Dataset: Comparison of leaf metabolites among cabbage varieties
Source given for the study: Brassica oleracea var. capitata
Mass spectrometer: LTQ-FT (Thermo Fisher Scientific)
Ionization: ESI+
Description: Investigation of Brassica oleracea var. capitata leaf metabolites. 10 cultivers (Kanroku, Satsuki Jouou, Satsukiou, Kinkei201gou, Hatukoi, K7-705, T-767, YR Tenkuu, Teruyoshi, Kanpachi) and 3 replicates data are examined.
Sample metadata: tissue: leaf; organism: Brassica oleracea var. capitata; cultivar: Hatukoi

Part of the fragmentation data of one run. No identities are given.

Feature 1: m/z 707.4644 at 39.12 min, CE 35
595.467[100]
613.648[5]
521.447[3]
689.465[3]
539.407[3]
675.510[2]
485.571[2]
559.578[2]

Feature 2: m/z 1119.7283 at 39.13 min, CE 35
485.360[100]
829.011[84]
906.596[70]
602.586[58]
717.201[44]
1033.833[42]
1061.886[40]
390.310[38]
1092.958[25]
1091.574[25]
675.598[19]

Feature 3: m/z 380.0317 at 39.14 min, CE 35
311.954[100]

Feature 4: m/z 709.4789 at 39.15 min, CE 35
597.519[100]
596.844[16]
579.447[3]

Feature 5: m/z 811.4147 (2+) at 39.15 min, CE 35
736.625[100]
680.134[47]
737.561[21]
788.096[18]
1165.622[13]
1164.546[13]
793.680[11]
680.977[10]
723.113[10]
666.420[8]
788.946[7]
665.803[6]
1221.586[6]
801.739[6]
1065.484[6]
1066.533[6]
1222.535[5]
994.505[4]
727.590[4]
728.511[4]
722.326[3]
667.024[3]
1166.687[3]
792.725[3]
995.539[2]
308.227[2]
780.286[2]
456.220[2]
1223.469[2]

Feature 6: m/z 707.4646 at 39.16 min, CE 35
595.436[100]
613.651[6]
577.556[4]
447.243[3]
539.594[3]
521.290[2]
609.363[2]

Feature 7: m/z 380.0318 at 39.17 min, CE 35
311.925[100]

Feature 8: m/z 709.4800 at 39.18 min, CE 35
597.552[100]
596.690[22]
611.388[5]
691.606[3]

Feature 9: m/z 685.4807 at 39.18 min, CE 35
573.419[100]
587.194[73]
667.257[49]
641.206[47]
662.983[38]
423.137[31]
317.298[24]
523.763[19]
407.021[18]
314.225[16]
529.270[15]
635.002[14]
365.407[12]
354.920[12]
221.150[11]
384.995[11]
476.271[11]
275.304[11]
658.381[11]
376.200[11]
626.597[9]
569.508[9]
653.349[9]
657.481[9]
471.513[8]
331.120[8]
587.859[8]
639.505[8]
243.285[7]
355.736[7]
612.328[5]
464.180[5]
479.695[5]
668.409[4]
567.413[4]
555.408[4]

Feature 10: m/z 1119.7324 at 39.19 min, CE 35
818.534[100]
529.074[84]
879.057[79]
1091.690[69]
974.413[63]
922.255[56]
794.718[48]
667.016[43]
1062.019[31]
1008.918[15]

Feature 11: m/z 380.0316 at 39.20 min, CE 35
311.948[100]

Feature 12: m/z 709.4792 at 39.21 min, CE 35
597.474[100]
596.731[6]
691.408[3]
579.444[3]
611.508[3]

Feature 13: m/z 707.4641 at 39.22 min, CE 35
595.385[100]
613.555[4]
609.515[4]
539.438[4]
521.469[3]
689.450[3]
577.468[2]
447.202[2]
503.486[2]

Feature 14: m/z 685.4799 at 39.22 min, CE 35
587.479[100]
573.478[72]
626.029[46]
473.204[36]
605.287[35]
485.462[34]
472.468[30]
317.315[27]
433.326[26]
293.273[26]
638.220[21]
653.818[18]
667.255[13]
657.344[13]
555.446[12]
431.230[11]
426.172[10]
355.291[9]
424.896[7]
343.425[6]
667.886[6]
639.903[6]
423.227[5]
612.235[5]
569.542[4]
286.138[3]
226.958[3]

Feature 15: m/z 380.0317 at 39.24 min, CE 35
311.935[100]

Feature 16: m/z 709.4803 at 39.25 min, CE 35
597.576[100]
596.730[19]
611.463[5]
691.023[4]

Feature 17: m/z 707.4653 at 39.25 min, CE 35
595.479[100]
613.620[5]
577.490[3]
689.369[3]
521.448[3]
539.548[2]
609.505[2]

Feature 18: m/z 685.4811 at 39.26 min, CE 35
573.484[100]
317.333[66]
587.705[55]
430.174[25]
666.948[19]
475.423[18]
353.223[17]
602.304[16]
649.697[16]
321.260[14]
653.188[14]
559.231[13]
367.227[13]
626.135[11]
273.181[11]
668.430[10]
485.425[10]
569.297[8]
595.314[7]
625.328[7]
423.128[5]
611.894[5]
476.040[5]
639.117[4]

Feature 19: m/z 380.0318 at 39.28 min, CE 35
311.901[100]

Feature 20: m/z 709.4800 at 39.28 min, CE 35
597.549[100]
596.433[8]
579.335[2]
691.520[2]

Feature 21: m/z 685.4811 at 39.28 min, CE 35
573.533[100]
587.364[45]
667.212[29]
405.140[22]
490.120[15]
317.207[11]
425.170[9]
592.259[8]
487.920[6]
569.727[5]
566.337[4]
612.267[3]
254.955[3]
476.578[3]
262.271[2]
344.684[2]
627.348[2]

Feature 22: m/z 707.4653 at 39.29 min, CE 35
595.423[100]
521.511[5]
613.579[3]
577.593[3]
429.162[3]
689.122[2]

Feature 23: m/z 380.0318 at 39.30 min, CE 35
311.938[100]

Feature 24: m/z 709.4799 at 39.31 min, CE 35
597.480[100]
596.531[12]
691.266[3]
611.316[2]

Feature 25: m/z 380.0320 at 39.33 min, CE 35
311.946[100]

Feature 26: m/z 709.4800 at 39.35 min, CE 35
597.438[100]
596.729[10]
691.444[4]
611.507[3]
595.496[3]
523.473[2]

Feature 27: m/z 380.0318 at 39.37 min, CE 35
311.923[100]

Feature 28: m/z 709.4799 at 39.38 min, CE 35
597.438[100]
691.528[2]
611.565[2]

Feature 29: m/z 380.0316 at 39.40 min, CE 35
311.929[100]

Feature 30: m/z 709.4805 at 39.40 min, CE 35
597.470[100]
691.282[3]
611.519[2]
317.382[2]

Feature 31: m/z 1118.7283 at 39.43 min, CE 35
955.453[100]
877.100[96]
990.528[65]
994.138[50]
948.609[42]
616.312[31]
1006.503[17]

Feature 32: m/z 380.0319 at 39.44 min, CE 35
311.929[100]

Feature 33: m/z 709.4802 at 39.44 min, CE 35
597.617[100]
597.000[31]
611.442[4]
595.424[3]
691.257[3]
397.277[2]
523.508[2]

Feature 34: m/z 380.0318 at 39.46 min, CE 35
311.933[100]

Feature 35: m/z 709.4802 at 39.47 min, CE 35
597.610[100]
596.929[16]
691.448[3]
611.508[2]

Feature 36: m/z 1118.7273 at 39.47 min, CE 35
822.332[100]
717.560[89]
1082.503[82]
781.298[72]
1008.824[69]
666.495[62]
596.421[53]
500.439[47]
979.044[41]

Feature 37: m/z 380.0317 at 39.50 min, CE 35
311.934[100]

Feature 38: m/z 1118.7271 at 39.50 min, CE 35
500.793[100]
902.940[84]
364.340[80]
526.571[65]
1091.755[50]
1048.366[44]
648.737[11]

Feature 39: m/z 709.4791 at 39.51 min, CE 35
597.498[100]
596.891[25]
691.072[3]
317.324[2]
611.495[2]
579.430[2]

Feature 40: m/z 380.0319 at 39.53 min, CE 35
311.962[100]
